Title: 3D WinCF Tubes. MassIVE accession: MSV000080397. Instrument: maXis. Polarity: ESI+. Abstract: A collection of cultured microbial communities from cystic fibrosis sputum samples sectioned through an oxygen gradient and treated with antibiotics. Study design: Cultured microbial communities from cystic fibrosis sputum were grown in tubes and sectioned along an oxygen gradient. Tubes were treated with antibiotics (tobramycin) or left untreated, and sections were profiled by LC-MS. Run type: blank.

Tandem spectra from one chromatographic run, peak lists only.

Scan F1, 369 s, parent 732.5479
184.0717 999
233.1776 271
110.0713 154
110.0546 147
148.9659 138
313.2830 133
358.9086 133
659.2966 126
562.9616 122
593.5130 122
614.9286 122
134.9995 119
167.0060 119
173.1185 117
298.2093 117
374.0458 117
463.3168 117
667.4319 115
190.0159 113
485.0315 113
175.1279 108
426.2234 108

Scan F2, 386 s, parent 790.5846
184.0722 999
117.0900 472
605.5522 316
788.6079 166
603.5340 146
353.2896 133
156.0355 131
167.9709 129
186.0770 126
99.0732 122
118.0918 122
420.8236 122
421.2764 122
104.1040 118
280.8594 112
563.1978 110
291.2104 107
481.9245 105
116.9153 103
382.6801 103
504.3433 103
119.9678 101

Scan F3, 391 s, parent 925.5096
922.0109 999
923.0126 515
337.2713 147
802.7147 60
348.9911 53
821.2197 50
817.9474 49
565.9421 48
920.0045 48
922.2367 48
809.0688 48
140.0700 46
273.1049 46
383.1665 45
158.0134 44
473.2841 41
567.0303 41
321.9306 40
626.1199 38
402.8251 36
676.3929 36
811.0263 36

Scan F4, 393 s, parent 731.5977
184.0730 999
647.0286 154
669.3085 138
259.9945 125
356.7657 125
537.9703 125
392.1448 122
124.9970 120
261.9823 120
580.8120 120
86.0972 113
546.1528 113
516.0670 107
155.0117 102
465.1805 100
177.0325 98
311.0391 98
526.3094 98
312.8788 96
643.0200 96
487.0265 93
421.2930 91

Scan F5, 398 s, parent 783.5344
184.0725 999
534.6741 148
371.1654 140
183.0363 135
385.9928 129
177.0175 127
489.2531 123
318.0795 119
749.3626 111
396.2573 109
428.8297 109
470.2791 109
609.1852 109
279.9608 103
629.8761 101
165.1591 97
196.9451 97
161.1499 95
614.1605 93
567.9822 91
599.4998 91
674.7656 91

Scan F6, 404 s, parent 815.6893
184.0738 999
184.1121 155
421.3298 144
98.9843 126
630.9393 117
185.0717 111
207.9953 106
595.1420 104
494.8267 97
337.1982 95
676.6621 95
229.0920 93
613.1413 92
591.3171 90
188.0947 86
801.0207 86
475.2237 83
660.0326 83
720.4584 83
675.6182 81
412.1224 79
812.5313 75

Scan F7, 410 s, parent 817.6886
184.0725 999
199.1775 126
501.8643 126
735.2055 119
382.3225 117
815.5329 115
193.0974 110
185.0816 108
317.9979 108
570.1680 108
146.9756 106
303.1766 103
815.7069 103
73.1068 101
675.6290 101
226.1378 99
475.1973 95
519.1873 95
86.0896 94
562.8865 94
124.9947 92
169.1503 92

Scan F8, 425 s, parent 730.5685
184.0715 999
359.4096 115
98.0686 110
107.0823 110
409.7202 110
85.0964 108
461.1541 105
671.1241 105
411.8071 103
503.1963 101
232.0134 98
295.0390 98
587.5663 98
339.2978 96
112.9851 94
123.1170 92
573.3237 92
592.5302 92
604.5226 89
588.6606 85
183.8977 80
265.2417 80

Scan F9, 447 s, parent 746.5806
184.0735 999
603.5327 349
605.5518 281
606.5540 168
124.9990 155
127.0723 126
148.1784 112
604.5332 109
186.0769 105
529.4692 103
292.3002 96
86.0895 94
451.0927 90
168.0352 85
341.3204 85
639.9481 85
655.9882 82
575.4962 81
185.0780 79
202.1001 79
313.3217 78
416.9138 78

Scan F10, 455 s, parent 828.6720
184.0733 999
689.6390 141
104.1034 132
138.0515 109
690.6411 108
159.9684 106
367.1463 106
166.0620 103
630.6391 100
265.2677 97
264.2738 95
308.3416 94
342.3055 94
696.8259 89
149.1261 86
169.0314 86
655.4894 86
716.6424 86
763.5164 86
307.0759 82
617.8503 79
640.1946 79

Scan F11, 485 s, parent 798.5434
184.0721 999
125.0013 144
661.6141 137
146.0229 122
194.9963 122
95.0797 110
240.1313 105
436.8523 105
368.1944 103
510.3697 103
544.2583 101
309.9458 100
198.0232 98
460.7871 98
141.1329 96
221.0725 96
168.0661 95
577.5203 95
786.5647 95
299.2984 93
537.5409 93
351.9307 91

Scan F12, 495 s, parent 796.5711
184.0725 999
185.0759 205
195.0034 188
366.1413 161
656.5658 156
737.5263 144
796.5750 140
162.9514 129
655.5841 129
653.5565 127
709.4496 125
308.1600 123
549.3201 120
605.5485 120
309.3162 116
617.5092 116
208.1355 114
243.2092 110
135.1150 108
156.0130 108
417.2953 108
469.0808 108

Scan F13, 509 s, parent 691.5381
184.0727 999
550.5211 604
552.5316 420
551.5206 233
553.5353 157
185.0753 122
109.0973 87
352.2773 83
252.2571 77
285.2589 77
280.1532 72
286.2818 71
548.5019 71
282.2766 69
95.0844 66
239.2664 64
163.1163 63
537.5082 63
125.0278 62
332.2188 62
549.4970 62
548.3419 60

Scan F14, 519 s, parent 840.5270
184.0732 999
782.5672 158
577.5192 150
778.6087 136
339.2941 122
784.5781 114
756.5343 111
86.0950 110
184.1080 110
721.4857 110
203.1441 97
778.6513 86
386.0352 85
780.5814 83
823.7157 83
147.0094 82
280.3097 82
419.2589 80
164.0266 79
186.0738 78
334.3128 78
537.8865 76

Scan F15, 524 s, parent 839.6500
184.0717 999
782.5672 249
577.5155 247
778.6267 174
185.0750 171
780.6127 153
783.5713 144
837.6755 140
644.6434 135
578.5132 134
837.6128 133
135.1150 109
579.5217 105
321.2708 104
86.0951 100
654.6295 100
111.1249 90
784.5873 88
599.5093 86
81.0650 84
166.0620 83
263.2416 83

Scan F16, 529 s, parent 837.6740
184.0725 999
782.5654 306
654.5995 198
577.5174 182
575.5052 169
185.0788 149
780.5953 148
778.6104 129
655.5545 128
776.5903 122
204.0885 106
180.9762 102
164.0086 98
826.0385 98
723.4841 93
578.6519 92
196.0112 89
141.8847 88
330.2071 88
657.5002 88
96.0863 86
574.5373 86

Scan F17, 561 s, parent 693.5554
184.0741 999
552.5244 504
553.5342 362
550.5122 266
551.5295 184
535.1058 166
185.0723 152
326.3646 145
447.3221 142
324.2994 135
186.0770 131
627.3387 131
579.5329 124
388.1160 119
463.1628 119
308.3032 117
354.1942 117
489.6793 117
533.3874 117
221.2233 110
311.2947 110
389.2486 110

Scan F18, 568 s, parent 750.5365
184.0725 999
606.5523 183
605.5493 125
607.5571 112
146.9802 91
361.2771 82
185.0765 76
362.2785 67
387.2899 61
747.5704 58
389.3095 54
549.4994 51
86.0925 50
308.2960 48
694.5163 48
135.1162 47
571.4744 45
294.3134 45
748.5998 43
115.0803 39
608.5592 37
339.2875 36

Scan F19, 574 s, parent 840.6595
184.0728 999
297.0998 244
782.5800 228
208.0014 186
146.9781 165
185.0791 157
186.0763 156
778.5978 146
297.6910 143
780.5854 143
409.2736 133
838.6168 129
656.6600 120
840.6561 120
298.0979 112
656.5275 112
781.5983 112
305.9834 109
836.6016 108
244.1059 106
178.1236 103
229.9288 103

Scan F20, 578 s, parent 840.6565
184.0721 999
297.0965 275
279.0890 265
577.5161 183
146.9800 166
781.5872 162
782.5573 151
837.6627 142
783.5623 140
838.8110 130
261.0720 129
725.5526 129
158.8513 119
298.1678 117
184.1160 116
190.1007 109
655.6277 108
659.6096 108
207.9991 106
397.1869 106
117.0892 105
655.5649 101

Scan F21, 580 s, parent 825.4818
184.0735 999
305.9811 468
825.4741 224
185.0787 150
264.2652 134
822.6165 105
306.9879 99
687.6292 99
146.9818 83
462.3715 81
708.5255 77
756.5566 77
206.0467 76
618.5914 75
210.0009 74
264.1744 73
710.7050 73
168.0609 72
207.9979 72
326.0988 72
297.1494 70
491.3652 70

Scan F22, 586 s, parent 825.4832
184.0733 999
305.9807 723
825.4879 295
306.9818 235
185.0733 182
307.9904 138
303.9892 130
687.6583 130
767.5912 130
823.6379 122
261.0881 120
630.6167 120
766.5782 119
154.9842 113
144.0645 109
169.1786 109
103.9437 106
186.0784 105
264.2729 105
332.9910 105
204.0915 103
124.9967 101

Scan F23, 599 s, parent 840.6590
184.0715 999
297.1001 267
279.0874 189
231.1936 112
305.9754 107
780.5532 107
838.6501 103
409.2179 99
126.0012 83
146.9813 83
232.8863 83
781.5609 80
721.4818 78
262.0615 77
88.9854 74
149.0800 74
837.6745 70
207.9951 67
745.6337 66
227.9129 65
784.5870 65
564.2358 64

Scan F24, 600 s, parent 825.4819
184.0720 999
305.9826 758
185.0748 262
306.9815 184
289.9901 168
763.4877 153
640.5041 134
825.4835 132
823.6507 128
756.5285 125
649.4718 116
737.5348 111
184.0190 108
768.4947 108
158.0781 106
350.1688 106
644.5167 106
767.5086 106
124.9945 104
262.1491 104
641.5287 104
204.0830 101

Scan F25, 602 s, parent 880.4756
305.9799 999
880.4716 482
184.0703 272
306.9827 257
604.5497 257
303.9839 237
104.1099 220
781.5371 208
690.6516 205
289.9864 195
577.5139 195
666.4842 180
252.0233 171
736.4762 171
165.1203 166
542.4919 161
177.1696 153
331.1866 153
102.0874 151
543.2885 146
725.5528 146
519.3491 143

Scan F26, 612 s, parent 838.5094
184.0732 999
297.0944 411
780.5463 291
781.5618 222
721.4673 216
185.0755 195
782.5697 186
264.2647 164
521.3447 140
836.6569 138
409.2376 133
667.5134 132
279.0873 130
112.8878 111
776.6053 108
146.9807 103
575.4861 102
722.5551 102
836.5183 102
353.2181 98
189.0961 95
311.0735 95

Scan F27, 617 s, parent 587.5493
587.5525 999
457.3163 85
455.3162 78
584.6503 76
460.3266 74
109.0600 72
173.1186 72
250.1748 67
264.2747 67
411.2831 67
585.8526 62
389.7548 58
517.3679 58
391.1885 57
570.5049 57
583.9104 57
288.1114 55
342.9494 55
373.0739 55
545.3536 55
401.2108 54
584.5206 53

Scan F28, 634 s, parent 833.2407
184.0723 999
355.0699 634
356.0719 238
221.0863 231
299.0602 211
415.0387 170
503.1115 149
357.0669 146
149.0434 135
281.0487 130
649.5300 126
295.1026 123
239.1013 119
183.9677 114
370.1252 112
282.0623 105
193.1082 101
463.9712 95
225.0425 93
265.2868 88
300.0696 87
429.0913 85

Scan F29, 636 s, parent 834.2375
355.0704 999
184.0740 852
356.0717 550
429.0932 427
208.0007 352
147.0662 343
503.1109 270
121.1048 217
299.0619 203
747.4900 193
357.0702 191
832.2407 179
832.5793 176
505.3834 174
775.5063 159
565.5063 157
221.1049 154
285.0139 152
208.0322 150
663.5239 150
777.5199 150
239.0963 147

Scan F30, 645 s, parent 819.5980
184.0731 999
819.5911 306
759.5812 273
120.9619 199
375.2268 199
817.5754 182
249.0753 179
619.6200 179
264.2809 174
184.1053 171
678.5443 166
687.4382 166
667.5291 163
817.7432 163
186.0795 160
503.4012 160
776.5059 160
177.1089 157
647.5179 157
757.5623 155
125.0079 152
200.1182 149
